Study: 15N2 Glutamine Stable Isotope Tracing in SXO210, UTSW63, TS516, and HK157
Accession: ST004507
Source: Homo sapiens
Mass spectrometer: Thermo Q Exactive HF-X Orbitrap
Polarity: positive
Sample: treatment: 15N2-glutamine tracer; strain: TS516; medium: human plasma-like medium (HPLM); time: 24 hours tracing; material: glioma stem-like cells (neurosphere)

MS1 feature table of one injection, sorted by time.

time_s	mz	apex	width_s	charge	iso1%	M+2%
432	371.112	6.1e4	7	-	-	-
432	97.039	5.7e4	22	-	-	-
432	430.100	5.3e4	7	-	-	-
432	197.360	5.2e4	7	-	-	-
432	96.044	4.9e4	16	-	-	-
432	343.003	4.6e4	10	-	-	-
432	197.058	4.3e4	5	-	-	-
432	72.081	4.1e4	12	-	-	-
432	270.147	4.1e4	15	-	-	-
432	327.029	3.2e4	6	-	-	-
432	274.273	3.1e4	15	-	-	-
432	321.992	3.0e4	8	-	-	-
433	205.068	2.7e5	10	-	-	-
433	439.132	1.8e5	6	-	-	-
433	408.119	1.7e5	6	-	-	-
433	274.000	1.6e5	8	-	-	-
433	136.061	1.5e5	64	-	-	-
433	223.063	1.4e5	19	-	-	-
433	385.127	1.2e5	9	-	-	-
433	461.115	1.1e5	6	-	-	-
433	261.097	1.0e5	6	-	-	-
433	295.981	9.9e4	9	-	-	-
433	100.130	9.9e4	6	-	-	-
433	315.984	9.5e4	7	-	-	-
433	100.115	7.8e4	5	-	-	-
433	284.133	7.3e4	12	-	-	-
433	214.090	6.8e4	6	-	-	-
433	448.116	6.4e4	6	-	-	-
433	331.958	6.2e4	7	-	-	-
433	446.074	4.7e4	8	-	-	-
433	322.076	4.6e4	8	-	-	-
433	359.027	4.5e4	14	-	-	-
433	732.550	4.3e4	17	-	-	-
433	386.124	3.9e4	10	-	-	-
433	180.086	3.8e4	16	-	-	-
433	373.943	3.8e4	9	-	-	-
433	317.981	3.8e4	6	-	-	-
433	278.028	3.5e4	9	-	-	-
433	93.021	3.2e4	18	-	-	-
433	206.066	3.2e4	19	-	-	-
433	169.133	3.2e4	29	-	-	-
434	300.010	8.8e4	8	-	-	-
434	185.128	6.2e4	10	-	-	-
434	269.098	5.5e4	12	-	-	-
434	204.009	4.9e4	5	-	-	-
434	195.122	3.8e4	13	-	-	-
434	165.930	2.8e4	8	-	-	-
435	786.162	8.9e4	10	1	45	-
435	114.893	7.7e4	15	-	-	-
435	130.049	4.7e4	14	-	-	-
435	188.035	4.1e4	5	-	-	-
435	130.086	4.0e4	16	-	-	-
435	159.112	2.9e4	16	-	-	-
435	314.145	2.8e4	13	-	-	-
437	132.076	4.2e5	3	-	-	-
437	166.053	2.4e5	7	-	-	-
437	175.107	1.4e5	7	-	-	-
437	147.022	1.2e5	6	-	-	-
437	263.073	4.1e4	9	-	-	-
437	113.110	3.6e4	13	-	-	-
437	113.129	3.5e4	16	-	-	-
437	261.144	3.2e4	6	-	-	-
437	518.898	3.1e4	7	-	-	-
438	98.918	1.3e5	16	-	-	-
438	133.982	1.3e5	13	-	-	-
438	251.030	3.9e4	13	-	-	-
438	155.080	2.9e4	6	-	-	-
439	101.071	1.1e5	14	-	-	-
439	307.025	5.9e4	9	-	-	-
439	224.019	5.2e4	7	-	-	-
439	292.034	3.3e4	9	-	-	-
440	96.922	5.5e5	10	-	-	-
440	112.895	5.0e5	8	-	-	-
440	80.948	4.3e5	14	-	-	-
440	202.037	3.8e5	7	-	-	-
440	147.022	2.5e5	6	-	-	-
440	203.052	1.7e5	12	-	-	-
440	219.026	8.9e4	10	-	-	-
440	237.107	3.6e4	7	-	-	-
440	244.932	3.5e4	8	-	-	-
441	114.892	1.0e5	13	-	-	-
441	246.001	5.9e4	6	-	-	-
441	193.001	4.3e4	8	-	-	-
441	101.017	3.8e4	8	-	-	-
441	308.008	3.5e4	7	-	-	-
441	376.896	2.8e4	7	-	-	-
442	276.143	1.6e5	6	-	-	-
442	149.956	6.8e4	14	-	-	-
444	82.945	2.0e5	12	-	-	-
444	313.142	1.7e5	6	-	-	-
444	130.159	9.7e4	5	-	-	-
445	464.141	1.7e5	22	-	-	-
445	210.053	1.7e5	5	-	-	-
447	329.090	5.2e5	9	-	-	-
447	207.988	3.7e5	9	-	-	-
447	433.142	3.2e5	6	-	-	-
447	262.127	2.7e5	5	-	-	-
447	132.285	2.5e5	10	-	-	-
448	131.679	5.1e5	10	-	-	-
448	132.475	4.3e5	13	-	-	-
448	186.034	2.1e5	6	-	-	-
450	323.083	5.5e5	7	-	-	-
450	343.163	4.4e5	10	-	-	-
450	264.143	3.0e5	6	-	-	-
450	115.050	2.7e5	11	-	-	-
452	77.630	2.2e5	8	-	-	-
452	77.619	2.1e5	7	-	-	-
452	87.055	2.1e5	13	-	-	-
453	172.030	4.8e5	11	-	-	-
453	300.859	3.0e5	11	-	-	-
453	77.574	2.1e5	11	-	-	-
455	74.097	5.1e5	13	-	-	-
456	216.014	5.1e5	5	-	-	-
456	200.040	4.9e5	5	-	-	-
456	273.122	4.8e5	5	-	-	-
456	131.081	3.0e5	11	-	-	-
457	250.050	5.3e5	6	-	-	-
457	180.003	4.3e5	6	-	-	-
457	114.073	2.1e5	69	-	-	-
457	313.142	2.0e5	6	-	-	-
458	251.140	5.0e5	8	-	-	-
458	119.104	3.3e5	5	-	-	-
458	86.060	2.8e5	10	-	-	-
458	144.063	1.7e5	6	-	-	-
458	111.055	1.6e5	6	-	-	-
458	355.068	1.0e5	8	-	-	-
460	95.060	5.6e5	7	-	-	-
460	205.081	5.1e5	5	-	-	-
460	231.061	4.9e5	13	-	-	-
460	180.086	4.5e5	10	-	-	-
460	74.060	4.4e5	7	-	-	-
460	93.044	4.3e5	5	-	-	-
460	157.073	4.3e5	6	-	-	-
460	215.065	4.0e5	5	-	-	-
460	123.078	3.9e5	6	-	-	-
460	315.079	3.8e5	3	-	-	-
460	114.892	3.7e5	7	-	-	-
460	371.100	2.3e5	29	-	-	-
460	405.207	2.3e5	6	-	-	-
460	130.159	1.7e5	5	-	-	-
460	88.050	1.3e5	6	-	-	-
460	111.068	1.3e5	3	-	-	-
460	119.089	1.3e5	5	-	-	-
461	226.054	4.2e5	8	-	-	-
461	82.945	3.3e5	7	-	-	-
461	235.092	3.2e5	7	-	-	-
461	114.893	2.3e5	7	-	-	-
461	112.050	1.9e5	14	-	-	-
461	338.049	1.6e5	5	-	-	-
462	715.061	5.4e5	6	-	-	-
462	293.097	3.2e5	6	-	-	-
462	717.059	3.0e5	6	-	-	-
462	709.070	2.9e5	10	-	-	-
462	334.082	2.6e5	6	-	-	-
462	98.918	2.1e5	9	-	-	-
462	285.046	1.4e5	5	-	-	-
462	402.178	1.1e5	8	-	-	-
463	275.088	4.1e5	7	-	-	-
463	210.079	2.6e5	14	-	-	-
463	170.128	1.2e5	6	-	-	-
464	146.092	4.2e5	10	-	-	-
464	125.995	2.4e5	7	-	-	-
464	114.055	1.1e5	5	-	-	-
465	332.561	3.8e5	7	-	-	-
465	441.995	3.7e5	6	-	-	-
465	364.903	3.5e5	6	-	-	-
465	143.048	3.4e5	6	-	-	-
465	141.113	3.0e5	27	-	-	-
465	187.071	2.9e5	8	-	-	-
465	308.090	2.8e5	8	-	-	-
465	243.917	2.8e5	7	-	-	-
465	162.075	2.3e5	8	-	-	-
465	348.069	2.2e5	9	-	-	-
465	360.149	2.0e5	8	-	-	-
465	367.148	1.5e5	5	-	-	-
465	303.873	1.2e5	7	-	-	-
466	102.068	5.5e5	10	-	-	-
466	479.951	5.4e5	6	-	-	-
466	420.013	5.1e5	6	-	-	-
466	381.078	4.8e5	8	-	-	-
466	463.977	4.3e5	5	-	-	-
466	495.925	4.3e5	5	-	-	-
466	155.080	4.2e5	6	-	-	-
466	101.071	4.1e5	10	-	-	-
466	123.055	4.0e5	19	-	-	-
466	435.987	3.9e5	5	-	-	-
466	171.076	3.4e5	10	-	-	-
466	167.048	3.3e5	7	-	-	-
466	127.021	3.2e5	6	-	-	-
466	457.969	3.1e5	5	-	-	-
466	626.947	3.0e5	5	-	-	-
466	80.948	2.8e5	5	-	-	-
466	300.861	2.1e5	10	-	-	-
466	642.921	2.1e5	5	-	-	-
466	332.094	1.9e5	5	-	-	-
466	227.943	1.8e5	5	-	-	-
466	77.574	1.5e5	18	-	-	-
466	106.086	1.3e5	14	-	-	-
466	77.563	1.1e5	13	-	-	-
466	113.036	9.6e4	10	-	-	-
468	224.838	4.1e5	8	-	-	-
468	187.956	1.4e5	6	-	-	-
468	154.085	1.0e5	9	-	-	-
468	80.306	8.6e4	7	-	-	-
469	148.069	4.0e5	6	-	-	-
469	149.061	3.4e5	9	-	-	-
469	148.060	9.2e4	13	-	-	-
470	207.121	4.2e5	7	-	-	-
470	564.048	3.9e5	9	-	-	-
470	153.028	3.7e5	8	-	-	-
470	234.076	3.0e5	17	-	-	-
470	206.124	2.8e5	8	-	-	-
470	602.003	1.3e5	8	-	-	-
470	149.091	1.1e5	6	-	-	-
470	580.022	9.9e4	7	-	-	-
470	149.003	9.6e4	8	-	-	-
471	702.069	4.0e5	6	1	30	-
471	85.047	3.7e5	7	-	-	-
471	85.043	2.9e5	8	-	-	-
471	152.044	2.9e5	6	-	-	-
471	378.055	2.8e5	7	-	-	-
471	85.056	2.8e5	8	-	-	-
471	524.056	2.0e5	7	-	-	-
471	531.128	1.9e5	5	-	-	-
471	371.013	1.7e5	3	-	-	-
471	341.096	1.3e5	3	-	-	-
471	708.076	1.3e5	8	-	-	-
471	340.099	9.6e4	5	-	-	-
472	191.040	5.2e5	8	-	-	-
472	207.013	5.0e5	7	-	-	-
472	103.052	4.9e5	10	-	-	-
472	362.081	3.8e5	7	-	-	-
472	224.981	3.7e5	7	-	-	-
472	363.078	3.7e5	7	-	-	-
472	149.080	3.5e5	11	-	-	-
472	361.084	3.3e5	7	-	-	-
472	377.057	2.9e5	7	-	-	-
472	361.182	2.6e5	11	-	-	-
472	223.984	2.6e5	8	-	-	-
472	152.032	2.2e5	6	-	-	-
472	188.026	1.7e5	8	-	-	-
472	542.067	1.6e5	15	-	-	-
472	724.051	1.6e5	7	-	-	-
472	222.987	1.4e5	6	-	-	-
472	360.087	1.2e5	6	-	-	-
472	183.061	8.2e4	12	-	-	-
473	379.052	2.9e5	8	-	-	-
473	586.030	2.2e5	9	-	-	-
473	548.099	1.5e5	5	-	-	-
473	547.102	1.2e5	6	-	-	-
474	369.120	1.0e5	8	-	-	-
474	568.182	9.1e4	10	-	-	-
477	87.057	2.4e5	3	-	-	-
477	149.076	2.4e5	5	-	-	-
477	145.097	1.0e5	7	-	-	-
477	82.945	8.4e4	7	-	-	-
477	347.068	6.9e4	5	-	-	-
477	320.872	6.2e4	6	-	-	-
477	376.896	4.0e4	5	-	-	-
478	80.948	2.9e5	8	-	-	-
478	208.972	1.2e5	6	-	-	-
478	473.118	1.1e5	8	-	-	-
478	223.063	1.0e5	14	-	-	-
478	98.918	9.3e4	7	-	-	-
478	344.065	7.9e4	8	-	-	-
478	100.075	6.8e4	9	-	-	-
478	193.995	6.7e4	6	-	-	-
478	495.099	6.0e4	6	-	-	-
478	250.956	4.5e4	5	-	-	-
478	338.883	4.3e4	5	-	-	-
478	234.982	4.1e4	5	-	-	-
478	260.906	3.9e4	5	-	-	-
479	134.057	4.3e5	8	-	-	-
479	87.055	3.7e5	8	-	-	-
479	116.034	1.5e5	6	-	-	-
479	203.113	1.3e5	9	-	-	-
479	178.021	8.8e4	6	-	-	-
479	304.898	5.3e4	5	-	-	-
479	128.953	5.3e4	6	-	-	-
479	144.065	4.6e4	7	-	-	-
479	144.927	4.5e4	6	-	-	-
479	90.074	2.9e4	5	-	-	-
480	171.016	3.2e5	6	-	-	-
480	431.084	7.8e4	7	-	-	-
480	374.036	6.0e4	5	-	-	-
480	465.141	5.7e4	9	-	-	-
480	157.073	4.4e4	8	-	-	-
481	77.036	2.5e5	6	-	-	-
481	269.017	1.3e5	15	-	-	-
481	172.152	5.8e4	3	-	-	-
481	93.044	5.3e4	7	-	-	-
483	119.058	5.5e5	6	-	-	-
483	352.054	1.4e5	7	-	-	-
483	264.013	1.2e5	5	-	-	-
484	170.128	1.7e5	5	-	-	-
484	392.032	1.4e5	5	-	-	-
485	575.098	3.6e5	11	-	-	-
485	150.112	3.1e5	66	-	-	-
485	447.115	3.0e5	21	-	-	-
485	146.981	2.7e5	13	-	-	-
485	213.097	2.6e5	5	-	-	-
485	183.730	1.7e5	8	-	-	-
486	405.093	4.7e5	7	-	-	-
486	184.729	4.2e5	8	-	-	-
486	183.420	3.9e5	6	-	-	-
486	194.117	1.7e5	13	-	-	-
487	91.783	3.0e5	6	-	-	-
487	300.859	3.0e5	9	-	-	-
487	569.090	2.2e5	8	-	-	-
487	100.316	1.6e5	14	-	-	-
488	263.049	5.1e5	10	-	-	-
488	137.058	3.3e5	10	-	-	-
488	171.112	3.0e5	14	-	-	-
488	245.058	2.3e5	7	-	-	-
488	77.620	1.8e5	9	-	-	-
488	77.631	1.5e5	9	-	-	-
488	89.480	1.4e5	6	-	-	-
489	233.058	5.6e5	9	-	-	-
489	666.129	5.1e5	10	-	-	-
489	386.025	5.0e5	14	-	-	-
489	463.144	4.5e5	9	-	-	-
489	371.048	4.2e5	15	-	-	-
489	491.155	4.1e5	9	-	-	-
489	291.063	3.8e5	9	-	-	-
489	559.156	3.7e5	9	-	-	-
489	529.111	3.7e5	9	-	-	-
489	238.044	2.1e5	10	-	-	-
489	165.050	1.8e5	33	-	-	-
489	591.071	1.8e5	11	-	-	-
491	162.021	4.9e5	8	-	-	-
491	107.046	3.3e5	5	-	-	-
491	426.046	3.2e5	9	-	-	-
491	530.107	2.4e5	5	-	-	-
491	166.026	2.3e5	9	-	-	-
491	77.021	1.9e5	6	-	-	-
492	100.021	3.6e5	13	-	-	-
492	76.021	3.3e5	9	-	-	-
492	464.141	2.2e5	21	-	-	-
492	300.861	1.4e5	10	-	-	-
493	166.107	3.4e5	391	-	-	-
493	535.119	2.7e5	14	-	-	-
493	403.131	1.6e5	8	-	-	-
494	245.112	4.3e5	9	-	-	-
494	340.026	2.6e5	16	-	-	-
494	148.048	2.3e5	7	-	-	-
494	114.055	2.2e5	8	-	-	-
494	223.063	2.2e5	9	-	-	-
494	369.024	1.7e5	11	-	-	-
494	177.099	1.5e5	7	-	-	-
494	284.031	1.5e5	9	-	-	-
495	210.079	3.4e5	14	-	-	-
495	374.035	3.2e5	8	-	-	-
495	104.105	3.1e5	5	-	-	-
495	353.050	2.7e5	10	-	-	-
495	392.032	2.2e5	9	-	-	-
495	760.581	1.5e5	9	-	-	-
495	246.110	1.5e5	8	-	-	-
495	408.006	1.3e5	13	-	-	-
495	405.983	1.2e5	10	-	-	-
496	80.049	5.5e5	7	-	-	-
496	520.152	3.4e5	8	-	-	-
496	361.058	3.2e5	3	-	-	-
496	368.028	3.1e5	10	-	-	-
496	171.076	2.4e5	6	-	-	-
496	370.003	2.2e5	5	-	-	-
496	157.080	2.1e5	15	-	-	-
496	223.971	2.1e5	7	-	-	-
496	375.032	1.9e5	6	-	-	-
496	79.989	1.0e5	8	-	-	-
496	384.001	1.0e5	8	-	-	-
497	186.015	5.0e5	7	-	-	-
497	208.994	3.8e5	8	-	-	-
497	171.039	3.7e5	6	-	-	-
497	187.012	3.6e5	5	-	-	-
497	104.087	3.0e5	23	-	-	-
497	390.009	2.9e5	7	-	-	-
497	84.045	2.7e5	6	-	-	-
497	231.062	2.7e5	9	-	-	-
497	251.053	2.0e5	6	-	-	-
497	226.037	1.4e5	7	-	-	-
497	104.101	1.0e5	8	-	-	-
498	104.087	3.5e5	23	-	-	-
498	214.005	1.9e5	7	-	-	-
498	229.979	1.7e5	6	-	-	-
498	482.196	1.7e5	11	-	-	-
498	91.054	1.6e5	5	-	-	-
498	374.095	1.6e5	7	-	-	-
498	362.055	1.5e5	8	-	-	-
498	252.047	1.0e5	8	-	-	-
500	185.054	1.4e5	7	-	-	-
500	207.036	9.7e4	8	-	-	-
500	75.056	8.2e4	9	-	-	-
500	146.081	6.6e4	6	-	-	-
501	184.058	5.5e5	9	-	-	-
501	206.039	2.7e5	5	-	-	-
501	358.120	1.4e5	6	-	-	-
501	222.013	1.1e5	6	-	-	-
501	450.156	8.7e4	8	-	-	-
502	99.057	3.4e5	7	-	-	-
502	201.028	2.1e5	8	-	-	-
